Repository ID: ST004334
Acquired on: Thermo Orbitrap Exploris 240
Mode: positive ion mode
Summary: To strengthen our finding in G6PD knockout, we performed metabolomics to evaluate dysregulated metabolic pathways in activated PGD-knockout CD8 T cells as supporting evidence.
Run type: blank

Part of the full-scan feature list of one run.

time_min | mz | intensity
12.67 | 217.105 | 5.1e5
12.74 | 173.078 | 2.7e5
12.81 | 217.105 | 5.4e5
12.88 | 202.078 | 4.9e5
12.94 | 261.131 | 3.2e5
13.01 | 128.953 | 6.9e5
13.11 | 239.149 | 3.6e6
13.14 | 133.086 | 2.7e5
13.17 | 128.953 | 6.1e5
13.24 | 195.123 | 4.7e6
13.24 | 151.096 | 7.9e5
13.24 | 128.953 | 5.2e5
13.24 | 140.002 | 3.2e5
13.27 | 134.117 | 3.1e5
13.33 | 132.102 | 5.7e5
13.40 | 146.980 | 3.6e5
13.40 | 174.160 | 3.0e5
13.50 | 144.982 | 9.4e5
13.53 | 151.096 | 7.7e5
13.53 | 132.102 | 7.2e5
13.53 | 174.160 | 3.1e5
13.56 | 202.078 | 4.8e5
13.60 | 146.980 | 4.0e5
13.76 | 132.102 | 7.0e5
13.88 | 157.084 | 9.6e5
13.88 | 151.096 | 8.6e5
13.88 | 202.078 | 5.0e5
13.88 | 134.117 | 3.0e5
13.88 | 152.128 | 2.9e5
13.88 | 122.096 | 1.9e5
13.94 | 132.102 | 7.2e5
13.94 | 146.980 | 3.5e5
13.97 | 144.982 | 7.9e5
14.06 | 132.102 | 7.3e5
14.06 | 134.117 | 3.0e5
14.09 | 139.123 | 3.3e5
14.09 | 300.170 | 2.2e5
14.09 | 167.154 | 1.8e5
14.12 | 195.122 | 4.8e6
14.16 | 240.152 | 3.8e5
14.19 | 217.105 | 3.1e5
14.34 | 217.105 | 3.2e5
14.34 | 171.149 | 2.9e5
14.43 | 132.102 | 6.8e5
14.46 | 144.982 | 7.4e5
14.61 | 132.102 | 6.5e5
14.61 | 171.149 | 2.9e5
14.80 | 132.102 | 6.3e5
14.83 | 240.180 | 2.8e5
14.89 | 142.948 | 1.8e5
14.92 | 157.084 | 1.2e6
14.92 | 217.105 | 3.9e5
14.92 | 162.009 | 1.6e5
15.02 | 144.982 | 7.0e5
15.13 | 202.078 | 5.2e5
15.20 | 132.102 | 6.5e5
15.31 | 132.102 | 6.3e5
15.36 | 202.078 | 5.2e5
15.38 | 122.096 | 1.9e5
15.41 | 300.202 | 1.0e6
15.43 | 195.122 | 5.0e6
15.43 | 256.175 | 5.1e5
15.48 | 133.086 | 2.9e5
15.48 | 290.123 | 2.1e5
15.51 | 200.998 | 2.6e5
15.53 | 223.045 | 1.8e5
15.58 | 388.254 | 2.0e5
15.66 | 239.149 | 3.6e6
15.74 | 202.078 | 5.2e5
15.76 | 135.102 | 2.8e5
15.82 | 344.228 | 5.7e5
15.82 | 217.105 | 2.9e5
15.84 | 202.078 | 5.2e5
16.08 | 261.131 | 1.9e5
16.11 | 202.078 | 5.3e5
16.11 | 142.948 | 1.6e5
16.24 | 202.078 | 5.2e5
16.35 | 132.102 | 8.0e5
16.35 | 157.084 | 6.1e5
16.38 | 135.102 | 2.7e5
16.43 | 123.055 | 2.6e5
16.43 | 134.117 | 2.5e5
16.50 | 202.078 | 5.0e5
16.53 | 157.084 | 6.3e5
16.55 | 195.122 | 5.1e6
16.55 | 132.102 | 1.2e6
16.55 | 151.096 | 1.0e6
16.55 | 157.133 | 6.3e5
16.55 | 135.102 | 3.2e5
16.66 | 151.096 | 8.2e5
16.66 | 157.084 | 5.5e5
16.66 | 202.078 | 5.1e5
16.68 | 132.102 | 8.1e5
16.82 | 157.133 | 4.4e5
16.84 | 202.078 | 5.1e5
16.98 | 157.084 | 5.8e5
17.00 | 132.102 | 7.3e5
17.03 | 133.086 | 2.4e5
17.06 | 195.123 | 4.3e6
17.06 | 134.117 | 2.0e5
17.08 | 217.105 | 2.4e5
17.19 | 132.102 | 7.3e5
17.22 | 157.084 | 5.4e5
17.46 | 239.149 | 3.1e6
17.49 | 202.078 | 5.1e5
17.60 | 132.102 | 6.4e5
17.63 | 157.133 | 6.0e5
17.65 | 202.078 | 5.1e5
17.76 | 202.078 | 5.1e5
17.82 | 195.123 | 4.6e6
17.82 | 132.102 | 1.3e6
17.82 | 151.096 | 8.9e5
17.82 | 157.133 | 6.7e5
17.82 | 139.123 | 3.2e5
17.82 | 123.055 | 2.7e5
17.82 | 134.117 | 2.1e5
18.15 | 152.128 | 4.4e5
18.26 | 239.149 | 2.5e6
18.26 | 152.128 | 4.1e5
18.32 | 157.133 | 5.9e5
18.32 | 171.149 | 2.2e5
18.43 | 176.961 | 2.1e5
18.46 | 151.096 | 6.4e5
18.52 | 195.123 | 3.3e6
18.52 | 239.149 | 2.3e6
18.64 | 132.102 | 6.5e5
18.73 | 157.133 | 7.2e5
18.73 | 132.102 | 6.7e5
18.82 | 240.180 | 2.0e5
18.85 | 176.962 | 2.4e5
18.88 | 132.102 | 6.0e5
18.88 | 152.128 | 4.2e5
19.11 | 176.962 | 2.5e5
19.20 | 157.133 | 7.5e5
19.20 | 132.102 | 5.8e5
19.20 | 139.123 | 3.0e5
19.20 | 240.180 | 1.9e5
19.44 | 132.102 | 5.8e5
19.56 | 139.123 | 2.7e5
19.62 | 132.102 | 5.9e5
